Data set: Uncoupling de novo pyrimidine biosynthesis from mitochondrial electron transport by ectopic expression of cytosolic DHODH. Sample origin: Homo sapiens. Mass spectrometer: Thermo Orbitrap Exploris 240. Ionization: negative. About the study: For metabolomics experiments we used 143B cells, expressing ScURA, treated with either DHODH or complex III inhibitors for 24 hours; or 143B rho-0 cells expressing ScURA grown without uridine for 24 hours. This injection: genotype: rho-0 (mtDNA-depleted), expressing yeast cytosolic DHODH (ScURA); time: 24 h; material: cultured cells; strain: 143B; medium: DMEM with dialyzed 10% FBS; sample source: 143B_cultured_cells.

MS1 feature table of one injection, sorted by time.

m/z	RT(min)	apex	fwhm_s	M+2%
184.961	2.36	2.8e5	31	-
271.228	2.36	2.1e5	16	-
184.070	2.36	1.8e5	4	-
171.139	2.37	5.3e5	84	-
806.591	2.37	2.0e5	13	-
226.864	2.39	3.9e5	7	-
60.986	2.40	3.9e5	6	-
61.005	2.40	1.6e5	18	-
281.161	2.40	1.4e5	10	-
171.066	2.40	9.5e4	7	-
178.903	2.42	1.3e5	15	-
63.809	2.42	9.1e4	7	-
154.087	2.43	2.7e5	15	-
248.080	2.43	2.5e5	9	-
722.513	2.43	2.2e5	16	-
183.103	2.43	1.7e5	15	-
766.541	2.43	1.5e5	8	-
162.903	2.45	4.4e5	5	-
164.900	2.45	3.3e5	6	-
822.577	2.45	2.1e5	9	-
767.526	2.45	1.9e5	10	-
764.524	2.45	1.8e5	5	-
116.929	2.45	1.7e5	11	-
792.539	2.46	8.3e5	16	-
94.981	2.46	7.5e5	126	-
235.121	2.46	5.1e5	17	-
293.176	2.46	4.9e5	20	-
311.169	2.46	4.6e5	9	-
818.555	2.46	4.5e5	17	-
195.033	2.46	4.5e5	7	-
297.153	2.46	2.4e5	9	-
806.555	2.46	2.0e5	8	-
103.999	2.46	1.8e5	38	-
167.058	2.46	1.3e5	8	-
325.184	2.48	4.4e5	9	-
115.076	2.48	3.6e5	8	-
71.014	2.48	2.4e5	10	-
102.064	2.48	1.4e5	21	-
292.192	2.48	9.8e4	6	-
112.986	2.50	1.4e6	222	-
185.074	2.50	1.3e6	6	-
239.140	2.50	5.7e5	17	-
766.523	2.50	4.1e5	7	-
138.020	2.50	3.3e5	17	-
339.199	2.50	2.9e5	9	-
317.140	2.50	2.5e5	14	-
98.967	2.50	1.6e5	13	-
448.273	2.51	6.7e5	7	-
385.172	2.51	4.2e5	4	-
448.364	2.51	3.4e5	5	-
223.633	2.51	3.0e5	7	-
242.176	2.51	2.1e5	10	-
260.129	2.51	1.9e5	5	-
186.073	2.53	9.2e5	4	-
304.167	2.53	8.5e5	3	-
192.083	2.53	8.1e5	5	-
133.992	2.53	7.3e5	7	-
228.160	2.53	4.0e5	4	-
186.064	2.54	1.5e6	3	-
85.030	2.54	1.3e6	5	-
172.098	2.54	1.1e6	4	-
87.045	2.54	9.5e5	5	-
134.047	2.54	8.3e5	4	-
454.317	2.54	6.6e5	13	-
454.111	2.54	4.7e5	4	-
143.071	2.54	4.2e5	6	-
187.098	2.54	4.1e5	4	-
171.066	2.54	3.5e5	6	-
157.087	2.54	3.1e5	7	-
143.035	2.54	3.0e5	6	-
169.087	2.54	2.9e5	6	-
187.109	2.54	2.7e5	4	-
309.171	2.54	2.6e5	14	-
173.046	2.54	2.6e5	4	-
131.071	2.54	2.4e5	23	-
187.061	2.54	2.3e5	8	-
215.129	2.54	1.2e5	12	-
137.036	2.56	1.1e6	4	-
80.965	2.56	5.7e5	7	-
192.034	2.57	8.8e5	7	-
201.088	2.57	4.0e5	7	-
84.009	2.57	2.2e5	35	-
283.260	2.57	7.8e4	6	-
206.047	2.59	1.5e5	11	-
213.012	2.62	2.1e5	5	-
169.098	2.64	1.5e5	8	-
61.000	2.65	6.0e5	10	-
237.134	2.65	1.7e5	20	-
426.286	2.67	1.0e6	35	-
60.969	2.67	1.1e5	9	-
217.083	2.68	1.4e5	6	-
166.994	2.70	1.2e5	10	-
427.289	2.71	3.6e5	27	-
252.088	2.73	9.3e5	8	-
185.118	2.73	2.4e5	32	-
334.097	2.73	1.5e5	8	-
166.545	2.74	2.3e5	12	-
160.062	2.76	2.5e5	8	-
200.002	2.77	2.9e5	10	-
165.041	2.77	2.3e5	40	-
